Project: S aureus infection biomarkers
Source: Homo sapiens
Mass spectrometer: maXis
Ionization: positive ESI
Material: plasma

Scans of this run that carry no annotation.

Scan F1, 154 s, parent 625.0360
```
[331.953, 22],
[351.959, 20],
[393.969, 46],
[413.976, 32],
[415.973, 25],
[455.988, 42],
[475.992, 39],
[477.986, 66],
[540.006, 168],
[541.010, 42],
[558.017, 59],
[622.029, 999],
[623.033, 312]
```

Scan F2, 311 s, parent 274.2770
```
[81.960, 44],
[127.110, 54],
[256.263, 402],
[257.267, 85],
[274.273, 999]
```

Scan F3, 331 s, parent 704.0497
```
[184.073, 999],
[314.935, 49],
[643.958, 123],
[644.008, 465],
[645.012, 71]
```

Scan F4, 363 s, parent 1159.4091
```
[120.079, 663],
[130.050, 163],
[136.073, 393],
[147.076, 333],
[214.120, 141],
[216.093, 186],
[229.121, 201],
[234.120, 149],
[247.146, 176],
[248.125, 392],
[270.146, 175],
[376.188, 138],
[398.214, 203],
[416.212, 999]
```

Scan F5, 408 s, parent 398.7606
```
[117.957, 87],
[124.997, 281],
[136.998, 124],
[163.015, 256],
[181.024, 125],
[184.073, 173],
[317.178, 71],
[319.194, 463],
[320.189, 69],
[321.205, 89],
[331.210, 236],
[337.204, 999],
[338.204, 181],
[339.226, 288]
```

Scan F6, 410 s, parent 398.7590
```
[86.094, 108],
[125.000, 259],
[163.014, 262],
[184.073, 217],
[198.966, 79],
[295.189, 90],
[313.201, 165],
[319.194, 282],
[320.190, 131],
[331.215, 173],
[337.203, 999],
[338.211, 168],
[339.219, 305],
[340.218, 97]
```

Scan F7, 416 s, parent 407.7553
```
[124.996, 154],
[163.014, 198],
[167.034, 70],
[169.010, 86],
[174.993, 69],
[184.075, 999],
[185.076, 69],
[262.247, 228],
[263.242, 89],
[264.276, 69],
[313.201, 83],
[333.144, 107],
[334.169, 85],
[335.173, 101]
```

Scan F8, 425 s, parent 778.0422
```
[146.980, 672],
[184.071, 999],
[185.076, 87],
[443.277, 65],
[478.321, 142],
[479.334, 76],
[502.330, 128],
[503.333, 52],
[575.505, 204],
[576.524, 66],
[597.487, 418],
[598.489, 107],
[721.476, 191],
[722.478, 88]
```

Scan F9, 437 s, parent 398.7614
```
[98.981, 43],
[124.997, 130],
[162.945, 62],
[163.016, 298],
[184.072, 200],
[216.976, 47],
[313.201, 148],
[319.194, 256],
[321.210, 49],
[331.217, 128],
[337.204, 999],
[338.204, 115],
[339.220, 228],
[355.216, 44]
```

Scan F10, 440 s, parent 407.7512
```
[86.095, 80],
[124.997, 217],
[140.983, 78],
[153.020, 89],
[163.012, 194],
[174.989, 118],
[184.072, 999],
[189.002, 168],
[203.022, 87],
[262.250, 170],
[264.264, 100],
[333.151, 86],
[334.169, 102],
[335.162, 143]
```

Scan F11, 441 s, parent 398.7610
```
[86.095, 59],
[124.999, 137],
[137.000, 58],
[163.015, 294],
[184.072, 174],
[313.204, 107],
[319.192, 397],
[320.196, 70],
[321.209, 87],
[331.217, 173],
[337.203, 999],
[338.210, 124],
[339.220, 249],
[355.209, 84]
```

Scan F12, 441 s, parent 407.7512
```
[86.094, 138],
[104.107, 90],
[124.998, 277],
[140.987, 116],
[163.014, 392],
[170.975, 98],
[170.995, 104],
[174.987, 101],
[184.072, 999],
[185.012, 154],
[225.047, 104],
[262.254, 293],
[333.154, 153],
[334.177, 168]
```
